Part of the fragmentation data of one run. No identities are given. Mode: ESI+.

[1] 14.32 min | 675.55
265.21:5 349.06:3 405.33:6 449.43:10 461.40:8 497.54:3 515.48:9 621.50:14 639.55:31 657.51:100

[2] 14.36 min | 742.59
449.40:14 461.45:4 639.66:11 657.60:70 671.56:3 675.49:100 689.42:6 707.40:6 724.51:3

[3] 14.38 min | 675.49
265.24:5 405.36:5 449.32:10 461.47:8 497.51:3 515.55:8 603.58:3 621.50:13 639.51:33 657.56:100

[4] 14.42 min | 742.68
449.41:14 461.42:4 621.53:2 639.56:12 657.51:72 675.49:100 689.50:5 707.59:4 724.52:3

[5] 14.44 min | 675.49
265.25:5 405.26:5 431.47:3 449.33:13 461.30:8 497.38:3 515.54:8 621.52:15 639.55:29 657.57:100

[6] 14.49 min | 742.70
449.35:11 461.40:5 639.53:10 657.51:64 675.49:100 689.54:5 707.57:5 724.51:3

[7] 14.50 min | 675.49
265.28:4 405.32:5 431.36:2 449.30:10 461.43:7 497.51:2 515.52:7 621.57:11 639.54:26 657.57:100

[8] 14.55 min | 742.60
449.40:12 461.39:4 639.49:9 657.58:68 675.49:100 689.43:5 707.50:4 724.62:3

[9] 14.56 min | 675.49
265.20:5 387.33:3 405.35:5 449.40:8 461.41:8 515.46:6 603.52:5 621.50:12 639.57:35 657.52:100

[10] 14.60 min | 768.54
617.47:20 679.59:24 697.53:69 709.55:40 714.94:22 715.60:100 732.58:19 733.45:67 750.50:36 751.47:29

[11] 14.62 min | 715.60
389.26:7 391.31:11 407.27:21 503.36:5 637.58:25 651.70:6 655.63:32 657.52:4 679.50:40 697.63:100

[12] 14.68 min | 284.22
104.85:4 108.93:3 164.03:7 165.07:10 180.14:3 186.06:3 214.03:43 215.13:4 256.18:100 257.30:12

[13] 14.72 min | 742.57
449.32:14 461.48:4 639.57:11 657.50:69 675.48:100 689.44:5 706.98:4 707.67:2

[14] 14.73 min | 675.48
265.22:7 331.36:3 405.30:7 431.40:4 449.29:12 461.46:7 515.46:8 621.54:11 639.59:30 657.49:100

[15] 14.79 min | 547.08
156.94:17 159.02:15 199.08:100 217.05:57 277.20:6 338.96:7 357.28:6 399.20:53 486.72:6 487.32:35

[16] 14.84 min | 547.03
157.04:18 159.11:23 199.17:100 217.02:52 321.12:11 338.93:14 399.14:35 486.57:24 487.32:32 528.52:18

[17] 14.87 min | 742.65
449.32:14 461.42:5 639.60:10 657.49:72 675.50:100 689.46:5 707.54:4 724.51:2

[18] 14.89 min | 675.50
265.10:6 405.41:5 449.35:13 461.52:8 497.40:3 515.55:10 603.54:5 621.53:13 639.56:35 657.52:100

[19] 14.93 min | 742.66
449.41:13 461.45:4 639.50:10 657.56:71 675.50:100 689.56:5 707.54:3 724.52:2

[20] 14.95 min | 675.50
265.29:6 331.37:3 405.36:4 449.44:14 461.38:7 515.47:8 603.60:3 621.56:12 639.51:32 657.54:100

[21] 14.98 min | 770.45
463.45:34 601.44:25 619.53:33 681.45:51 698.82:24 699.62:83 711.59:100 716.77:48 717.57:77 735.48:33

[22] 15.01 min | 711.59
365.32:31 405.26:47 585.83:26 597.52:44 601.55:29 625.57:36 655.66:41 667.66:100 683.60:32 693.68:86

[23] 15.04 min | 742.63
449.32:11 461.54:3 639.56:9 657.50:64 675.49:100 689.53:5 707.53:4

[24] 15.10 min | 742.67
449.39:12 461.46:4 639.58:10 657.50:69 675.47:100 689.42:5 707.59:3 724.51:2

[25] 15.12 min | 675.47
265.28:6 405.33:5 449.32:12 461.48:8 497.55:3 515.41:6 603.54:4 621.56:14 639.55:34 657.58:100

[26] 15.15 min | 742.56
449.41:12 461.45:3 639.48:10 657.58:69 675.48:100 689.49:4 707.39:4

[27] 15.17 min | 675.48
265.24:6 331.24:3 405.31:4 449.42:11 461.45:6 515.36:7 603.61:4 621.59:13 639.57:33 657.61:100

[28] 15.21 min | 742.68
449.38:13 461.49:4 621.61:2 639.51:8 657.52:67 675.47:100 689.40:4 707.59:4

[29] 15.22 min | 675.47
265.21:6 405.27:6 449.41:12 461.49:6 497.49:3 513.46:3 515.43:8 621.62:13 639.58:30 657.65:100

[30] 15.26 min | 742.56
407.32:2 449.36:11 461.44:3 639.58:10 657.52:65 675.56:100 689.58:4 707.28:4 724.59:2

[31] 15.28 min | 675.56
265.23:7 405.36:5 431.45:3 449.39:10 461.39:8 515.41:8 603.60:4 621.63:11 639.62:34 657.51:100

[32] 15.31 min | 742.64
449.40:11 461.48:3 621.55:2 639.49:9 657.49:66 675.54:100 689.50:5 707.51:3

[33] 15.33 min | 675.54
265.28:4 405.30:4 449.39:12 461.50:6 497.36:3 515.51:7 603.49:3 621.58:11 639.58:34 657.53:100

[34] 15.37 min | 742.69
407.39:3 449.32:13 461.51:3 639.58:10 657.51:67 675.46:100 689.41:4 707.47:3

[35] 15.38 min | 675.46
265.20:5 387.37:3 405.30:4 449.32:12 461.48:6 515.47:7 603.60:4 621.53:12 639.58:32 657.55:100

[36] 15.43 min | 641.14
197.20:2 215.05:17 279.11:4 295.23:3 337.16:15 355.23:12 397.14:18 459.19:5 477.12:6 519.17:100

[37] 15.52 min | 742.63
407.43:2 449.35:11 461.41:3 621.56:2 639.51:9 657.50:66 675.48:100 689.48:4 707.40:3

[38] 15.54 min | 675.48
265.20:6 349.42:5 405.39:5 449.35:12 461.41:8 515.50:7 603.49:5 621.54:15 639.52:32 657.59:100

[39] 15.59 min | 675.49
265.25:5 387.41:2 405.30:5 449.38:10 461.45:5 515.54:8 603.53:2 621.56:13 639.53:31 657.52:100

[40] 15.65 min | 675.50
265.21:5 405.38:6 431.50:3 449.37:13 461.48:6 515.50:7 603.58:3 621.62:13 639.51:34 657.57:100

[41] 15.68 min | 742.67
449.33:11 461.45:3 621.58:2 639.58:9 657.47:62 675.50:100 689.58:4 707.25:3

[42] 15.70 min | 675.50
265.22:5 387.29:4 405.26:5 449.37:12 461.45:7 515.45:8 603.54:4 621.64:10 639.53:34 657.59:100

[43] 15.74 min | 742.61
449.39:12 461.32:4 639.63:9 657.51:66 675.52:100 689.61:3 707.50:3

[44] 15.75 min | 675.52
265.23:6 405.37:4 449.35:16 461.36:6 497.45:4 513.44:5 515.51:9 621.68:14 639.53:30 657.60:100

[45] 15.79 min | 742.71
449.39:12 461.42:3 639.55:10 657.50:68 675.48:100 689.47:4 707.40:4

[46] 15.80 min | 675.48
265.16:5 349.37:3 405.42:5 449.36:13 461.49:6 515.41:8 603.67:4 621.60:13 639.56:32 657.61:100

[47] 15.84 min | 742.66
449.43:12 461.43:4 639.46:10 657.51:67 675.47:100 689.40:5 707.61:2

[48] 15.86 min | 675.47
265.23:5 405.31:5 449.32:12 461.47:8 515.43:10 531.38:3 603.57:3 621.46:10 639.56:29 657.60:100

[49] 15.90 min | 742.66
449.32:12 461.49:4 639.52:11 657.51:70 675.47:100 689.42:4 707.34:4

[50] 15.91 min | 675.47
265.18:4 331.32:2 405.35:4 449.41:10 461.44:8 515.38:10 603.57:3 621.60:14 639.50:30 657.52:100

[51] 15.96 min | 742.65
407.29:2 449.32:13 461.48:5 621.59:3 639.53:10 657.49:72 675.49:100 689.44:4 707.46:3

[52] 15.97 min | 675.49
265.22:4 387.33:4 405.35:7 449.31:11 461.49:7 515.49:8 603.52:4 621.61:11 639.60:33 657.53:100

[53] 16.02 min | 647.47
233.21:11 235.10:17 277.28:100 299.31:12 321.26:30 343.42:12 447.20:16 535.36:55 559.48:32 603.52:36

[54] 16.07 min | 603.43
233.26:19 265.17:24 277.26:100 279.09:16 299.28:28 321.25:50 403.44:20 491.32:75 515.46:13 559.56:26

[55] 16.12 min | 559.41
177.00:12 221.11:10 235.14:15 255.19:11 277.23:100 321.29:21 359.32:17 447.30:93 471.40:16 515.44:18

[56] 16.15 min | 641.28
215.15:17 337.29:18 355.15:9 397.05:5 459.30:100 477.30:9 519.08:75 581.34:25 623.50:3

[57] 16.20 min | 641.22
215.17:17 337.23:18 355.23:9 397.23:4 459.20:100 477.33:9 519.11:71 581.25:25 623.34:4

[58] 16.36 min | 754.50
605.53:4 623.60:4 647.59:6 665.66:25 683.61:100 701.08:12 701.71:32 718.53:4 719.43:5 736.61:17

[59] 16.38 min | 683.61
513.53:9 531.52:8 549.54:16 567.54:9 595.49:8 605.63:26 623.62:59 637.63:5 647.66:17 665.60:100

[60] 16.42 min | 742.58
449.44:15 461.41:3 639.50:11 657.48:68 675.57:100 683.57:6 689.50:4 707.51:3

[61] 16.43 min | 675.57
265.19:5 387.39:3 405.35:5 449.38:11 461.36:8 515.39:9 603.47:4 621.54:11 639.55:31 657.53:100

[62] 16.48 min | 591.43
176.99:58 221.11:60 265.08:53 309.18:76 327.30:30 353.35:45 397.40:33 459.37:36 503.31:100 547.52:79

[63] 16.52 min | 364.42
233.22:4 242.27:4 243.29:26 256.27:6 261.19:100 268.27:4 280.21:3 308.31:5 328.30:40 346.30:33

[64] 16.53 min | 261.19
120.95:12 135.00:12 144.93:12 149.09:16 158.97:14 161.06:12 163.07:19 173.12:15 187.08:11 243.20:100

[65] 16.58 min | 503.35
177.05:93 221.10:54 265.10:44 283.17:18 309.19:55 353.27:27 371.33:19 415.37:77 459.42:100 485.40:24

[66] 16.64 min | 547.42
175.01:32 176.99:100 221.09:57 265.08:53 309.21:70 353.28:42 397.23:39 415.46:33 459.41:65 503.37:85

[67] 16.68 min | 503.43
177.05:100 221.14:77 265.19:53 309.14:38 353.18:37 371.36:27 397.35:34 415.39:92 459.34:89 485.39:18

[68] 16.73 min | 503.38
177.01:100 221.14:53 265.20:38 283.27:21 309.14:48 353.28:27 371.35:25 415.33:67 459.42:70 485.45:21

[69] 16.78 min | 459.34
132.97:76 177.07:97 221.12:64 265.20:58 283.21:24 309.18:36 353.28:57 371.39:100 415.35:80 441.33:27

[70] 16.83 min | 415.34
132.99:100 177.04:88 221.11:49 223.25:10 265.09:26 283.26:12 309.19:29 327.30:59 371.35:54 397.25:14

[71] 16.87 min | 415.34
132.99:100 177.04:96 221.02:51 239.27:12 265.21:34 283.25:15 309.23:34 327.26:61 371.37:68 397.31:16

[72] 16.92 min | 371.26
132.98:100 175.04:6 176.96:91 221.03:37 239.14:8 265.19:29 283.23:55 309.25:9 327.30:43 353.28:16

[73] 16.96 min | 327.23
132.98:100 176.98:50 195.13:3 221.09:28 239.21:26 265.17:4 283.24:14 309.29:13

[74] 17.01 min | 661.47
235.13:16 255.13:15 291.33:100 299.22:14 317.23:11 335.26:33 535.38:24 573.47:23 617.45:25 643.60:12

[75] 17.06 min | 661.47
235.15:11 247.21:13 265.24:12 291.30:100 309.24:14 317.32:17 335.21:32 535.46:30 573.37:33 617.50:29

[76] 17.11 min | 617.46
247.29:23 255.04:12 265.04:13 279.16:19 291.28:100 299.23:16 335.33:54 491.44:55 529.47:24 573.48:32

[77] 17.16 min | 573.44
177.05:10 235.01:9 247.25:13 265.15:8 291.30:100 335.26:24 359.22:11 447.43:49 485.48:16 529.52:16

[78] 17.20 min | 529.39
177.01:11 209.00:13 247.24:18 291.31:54 315.22:15 317.37:9 335.22:43 359.32:8 403.31:100 485.43:10

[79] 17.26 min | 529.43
177.07:10 209.12:12 247.16:16 291.30:50 315.22:14 335.30:41 359.36:7 403.30:100 441.42:7 485.40:10

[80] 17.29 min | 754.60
393.43:14 569.52:12 585.58:12 587.58:14 603.49:17 605.44:23 665.61:25 683.60:71 701.53:100 719.50:27

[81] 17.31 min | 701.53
291.27:22 389.38:7 393.33:19 407.42:27 531.61:7 605.60:8 623.57:18 641.64:51 665.56:25 683.63:100

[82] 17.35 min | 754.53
393.35:17 543.55:13 585.57:21 603.55:30 605.45:19 623.59:13 665.57:31 683.56:79 701.53:100 719.41:28

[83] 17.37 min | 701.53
291.36:17 389.29:9 393.37:19 407.38:24 549.66:8 605.58:11 623.67:23 641.60:45 665.53:17 683.71:100

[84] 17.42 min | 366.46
149.08:3 151.99:3 242.21:3 245.29:26 263.24:100 264.21:4 270.27:3 330.39:20 348.35:85 349.24:8

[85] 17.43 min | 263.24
121.04:7 123.10:6 133.04:6 136.99:12 146.95:7 148.94:8 161.07:7 175.07:11 179.10:6 245.28:100

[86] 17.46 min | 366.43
152.06:3 161.08:2 200.15:2 245.16:26 263.22:100 264.31:4 330.35:24 348.30:77 349.40:3

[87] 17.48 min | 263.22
94.93:10 123.02:9 137.02:15 146.99:11 149.02:9 161.05:18 163.09:10 165.09:13 175.17:9 245.23:100

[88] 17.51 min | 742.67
449.32:24 461.42:7 531.33:2 621.55:3 639.59:16 657.52:85 675.57:100 682.64:4 683.61:8 689.53:4

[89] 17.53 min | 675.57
265.18:6 349.34:3 405.33:3 449.36:11 461.44:11 497.49:3 515.48:7 621.58:11 639.60:28 657.60:100

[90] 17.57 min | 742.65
449.33:18 461.49:8 621.46:2 639.61:12 657.49:80 675.47:100 683.65:5 689.57:4 707.34:2

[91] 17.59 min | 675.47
265.22:6 331.30:3 405.27:3 449.33:9 461.44:11 487.35:3 515.38:6 621.64:9 639.59:30 657.52:100

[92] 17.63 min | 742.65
349.34:3 447.54:2 449.32:23 461.46:8 621.62:3 639.52:12 657.52:88 675.50:100 683.57:3 689.44:4

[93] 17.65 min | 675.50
265.21:5 405.49:3 449.41:11 461.47:9 487.36:3 497.41:3 515.46:6 621.47:11 639.60:31 657.51:100

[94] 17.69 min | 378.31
117.97:40 243.22:31 256.25:7 261.22:73 270.31:7 282.28:7 296.23:6 322.26:10 332.31:100 360.30:51

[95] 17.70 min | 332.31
184.20:20 198.20:21 236.21:19 238.19:23 241.22:64 250.17:21 259.18:100 276.32:47 314.36:19 315.31:28

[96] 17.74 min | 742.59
449.41:20 461.40:9 621.67:2 639.52:15 657.50:94 675.47:100 683.57:6 689.67:3 707.49:3 724.65:4

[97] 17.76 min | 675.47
265.28:4 331.25:2 405.30:5 449.37:8 461.46:11 515.52:4 603.65:3 621.56:8 639.52:29 657.58:100

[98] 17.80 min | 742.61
449.30:23 461.44:7 531.27:3 621.62:4 639.47:16 657.52:85 675.47:100 683.60:14 689.61:4 707.34:3

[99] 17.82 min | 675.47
265.16:4 405.24:4 449.42:9 461.34:8 515.55:8 603.55:3 621.55:11 639.55:18 657.53:100

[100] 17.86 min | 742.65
449.32:21 461.46:7 621.59:3 639.59:16 657.51:92 675.48:100 683.63:5 689.49:3 707.52:2 724.74:3

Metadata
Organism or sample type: Celastrus orbiculatus
Mass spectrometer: Thermo LTQ
Study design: Fractions and isolated compounds from Celastrus orbiculatus were analysed by mass spectrometry, focusing on dihydroagarofuran sesquiterpenoids. No comparison between experimental groups is defined.
Data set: 20200424 Celastrace orbiculatus CBNU
